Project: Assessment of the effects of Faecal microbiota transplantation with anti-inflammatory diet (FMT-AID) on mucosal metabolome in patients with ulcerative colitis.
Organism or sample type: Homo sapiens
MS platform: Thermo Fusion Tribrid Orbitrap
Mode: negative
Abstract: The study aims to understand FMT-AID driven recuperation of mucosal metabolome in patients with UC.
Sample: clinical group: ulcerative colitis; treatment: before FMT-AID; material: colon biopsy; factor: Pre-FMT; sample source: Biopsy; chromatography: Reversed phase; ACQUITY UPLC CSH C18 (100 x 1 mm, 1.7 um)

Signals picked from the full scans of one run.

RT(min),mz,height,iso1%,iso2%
2.45,389.004,4.2e4,-,-
2.45,172.963,4.0e4,-,-
2.45,174.077,3.4e4,-,-
2.45,156.067,2.8e4,-,-
2.45,244.962,2.2e4,-,-
2.45,346.941,2.1e4,-,-
2.45,342.998,2.0e4,-,-
2.45,290.930,1.9e4,-,-
2.45,292.927,1.6e4,-,-
2.48,159.939,1.3e5,-,-
2.48,115.040,5.0e4,-,-
2.48,171.947,4.7e4,-,-
2.48,229.977,3.2e4,-,-
2.48,327.011,3.1e4,-,-
2.48,576.107,3.0e4,-,-
2.48,159.894,2.9e4,-,-
2.48,212.974,2.6e4,-,-
2.48,250.979,2.5e4,-,-
2.48,274.974,2.3e4,-,-
2.51,144.923,2.5e5,-,-
2.51,554.125,1.5e5,21,-
2.51,153.869,8.2e4,-,-
2.51,145.924,3.0e4,-,-
2.51,185.963,2.3e4,-,-
2.51,138.988,2.0e4,-,-
2.51,164.896,1.8e4,-,-
2.51,104.021,1.5e4,-,-
2.54,99.926,8.4e4,-,-
2.54,155.866,5.1e4,-,-
2.54,372.226,4.0e4,-,-
2.54,214.929,3.2e4,-,-
2.54,187.861,3.2e4,-,-
2.54,243.932,2.2e4,-,-
2.54,325.034,2.2e4,-,-
2.54,234.963,2.2e4,-,-
2.54,171.028,2.2e4,-,-
2.56,197.808,2.0e5,-,-
2.56,195.811,1.6e5,-,-
2.56,199.805,9.3e4,-,-
2.56,162.839,6.8e4,-,-
2.56,277.937,2.8e4,-,-
2.56,234.954,2.5e4,-,-
2.56,233.903,2.4e4,-,-
2.56,189.858,2.3e4,-,-
2.56,203.946,2.2e4,-,-
2.56,179.910,2.1e4,-,-
2.56,164.836,2.0e4,-,-
2.56,157.863,1.9e4,-,-
2.56,201.802,1.7e4,-,-
2.59,204.943,4.3e4,-,-
2.59,305.933,3.8e4,-,-
2.59,263.853,2.9e4,-,-
2.59,357.925,2.8e4,-,-
2.59,293.983,2.8e4,-,-
2.59,165.894,2.7e4,-,-
2.59,277.843,2.2e4,-,-
2.59,130.936,1.7e4,-,-
2.59,318.946,1.6e4,-,-
2.59,335.858,1.5e4,-,-
2.62,174.023,8.6e4,-,-
2.62,242.011,7.3e4,-,-
2.62,241.892,7.2e4,-,-
2.62,113.926,5.1e4,-,-
2.62,162.042,5.0e4,-,-
2.62,451.103,3.4e4,-,-
2.62,117.919,2.6e4,-,-
2.62,275.846,2.1e4,-,-
2.62,256.946,2.1e4,-,-
2.62,370.918,2.1e4,-,-
2.62,130.033,1.9e4,-,-
2.62,481.083,1.7e4,-,-
2.62,482.033,1.6e4,-,-
2.62,419.093,1.5e4,-,-
2.62,231.982,1.5e4,-,-
2.65,257.820,1.9e5,-,-
2.65,142.925,2.1e4,-,-
2.68,259.817,5.9e4,-,-
2.68,309.110,5.2e4,-,-
2.68,264.138,4.2e4,-,-
2.68,194.924,3.0e4,-,-
2.68,159.011,3.0e4,-,-
2.68,229.084,2.0e4,-,-
2.68,345.011,1.7e4,-,-
2.71,119.908,7.4e4,-,-
2.71,391.017,7.1e4,-,-
2.71,143.933,6.5e4,-,-
2.71,420.997,2.3e4,-,-
2.71,172.062,1.7e4,-,-
2.71,148.939,1.7e4,-,-
2.74,197.032,1.3e5,-,-
2.74,330.132,3.1e4,-,-
2.74,213.880,2.1e4,-,-
2.74,177.903,1.8e4,-,-
2.77,235.945,2.5e4,-,-
2.77,281.951,2.3e4,-,-
2.77,559.250,1.6e4,-,-
2.80,613.141,5.9e4,24,-
2.80,189.932,1.8e4,-,-
2.80,126.020,1.6e4,-,-
2.82,134.865,3.3e4,-,-
2.82,709.113,1.9e4,-,-
2.82,133.051,1.8e4,-,-
2.85,88.988,5.2e4,-,-
2.85,664.059,3.7e4,-,-
2.85,104.954,3.4e4,-,-
2.85,655.111,3.1e4,-,-
2.85,157.872,1.9e4,-,-
2.85,89.026,1.8e4,-,-
2.85,100.004,1.7e4,-,-
2.88,633.129,1.5e5,25,9
2.88,171.028,6.9e4,-,-
2.88,185.963,5.8e4,-,-
2.88,391.901,3.9e4,-,-
2.88,178.978,3.4e4,-,-
2.88,160.893,3.3e4,-,-
2.88,67.905,2.4e4,-,-
2.88,422.955,2.2e4,-,-
2.88,276.021,1.8e4,-,-
2.88,105.936,1.7e4,-,-
2.88,142.936,1.6e4,-,-
2.88,227.905,1.5e4,-,-
2.91,303.084,8.6e4,-,-
2.91,247.963,2.9e4,-,-
2.91,205.933,2.3e4,-,-
2.91,158.893,1.8e4,-,-
2.91,380.988,1.6e4,-,-
2.94,472.167,3.7e4,-,-
2.94,502.148,1.9e4,-,-
2.94,102.934,1.8e4,-,-
2.94,412.999,1.7e4,-,-
2.94,224.922,1.7e4,-,-
2.97,161.046,2.0e5,-,-
2.97,440.157,2.9e4,-,-
2.97,257.007,1.6e4,-,-
3.00,146.923,3.5e4,-,-
3.00,125.873,2.8e4,-,-
3.00,257.078,2.7e4,-,-
3.00,125.036,2.2e4,-,-
3.03,173.926,1.8e5,-,-
3.03,199.073,3.6e4,-,-
3.03,185.875,2.5e4,-,-
3.03,285.074,2.4e4,-,-
3.03,233.947,1.8e4,-,-
3.03,490.819,1.5e4,-,-
3.06,163.897,9.2e4,-,-
3.06,261.851,6.1e4,-,-
3.06,163.941,4.5e4,-,-
3.06,157.872,2.8e4,-,-
3.06,199.900,2.7e4,-,-
3.06,248.900,1.9e4,-,-
3.09,145.051,9.6e4,-,-
3.09,353.897,4.1e4,-,-
3.09,198.936,3.6e4,-,-
3.09,232.004,1.9e4,-,-
3.09,421.947,1.8e4,-,-
3.09,137.899,1.7e4,-,-
3.09,161.894,1.7e4,-,-
3.09,365.884,1.6e4,-,-
3.11,164.927,5.5e4,-,-
3.11,368.062,1.6e4,-,-
3.11,190.072,1.5e4,-,-
3.11,437.907,1.5e4,-,-
3.14,105.019,1.1e5,-,-
3.14,297.000,4.1e4,-,-
3.14,226.918,3.3e4,-,-
3.14,237.931,2.2e4,-,-
3.14,213.888,1.8e4,-,-
3.14,422.088,1.8e4,-,-
3.17,360.972,7.7e4,-,-
3.17,187.874,2.2e4,-,-
3.17,174.926,1.8e4,-,-
3.17,157.077,1.7e4,-,-
3.20,129.936,1.5e5,-,-
3.20,197.903,9.0e4,-,-
3.20,132.868,5.9e4,-,-
3.20,101.941,5.1e4,-,-
3.20,292.141,4.8e4,-,-
3.20,205.936,4.1e4,-,-
3.20,184.916,3.9e4,-,-
3.20,287.065,3.7e4,-,-
3.20,179.936,3.5e4,-,-
3.20,310.932,2.9e4,-,-
3.20,275.919,2.8e4,-,-
3.20,219.931,2.3e4,-,-
3.20,190.888,2.1e4,-,-
3.20,375.879,2.1e4,-,-
3.20,246.887,2.0e4,-,-
3.20,311.834,1.8e4,-,-
3.20,240.903,1.6e4,-,-
3.23,309.871,4.7e4,-,-
3.23,157.872,3.5e4,-,-
3.23,315.834,3.1e4,-,-
3.23,218.067,2.9e4,-,-
3.23,317.831,2.3e4,-,-
3.23,309.880,2.2e4,-,-
3.23,222.811,1.6e4,-,-
3.26,229.874,7.6e4,-,-
3.26,216.910,3.7e4,-,-
3.26,260.917,2.6e4,-,-
3.26,202.916,1.9e4,-,-
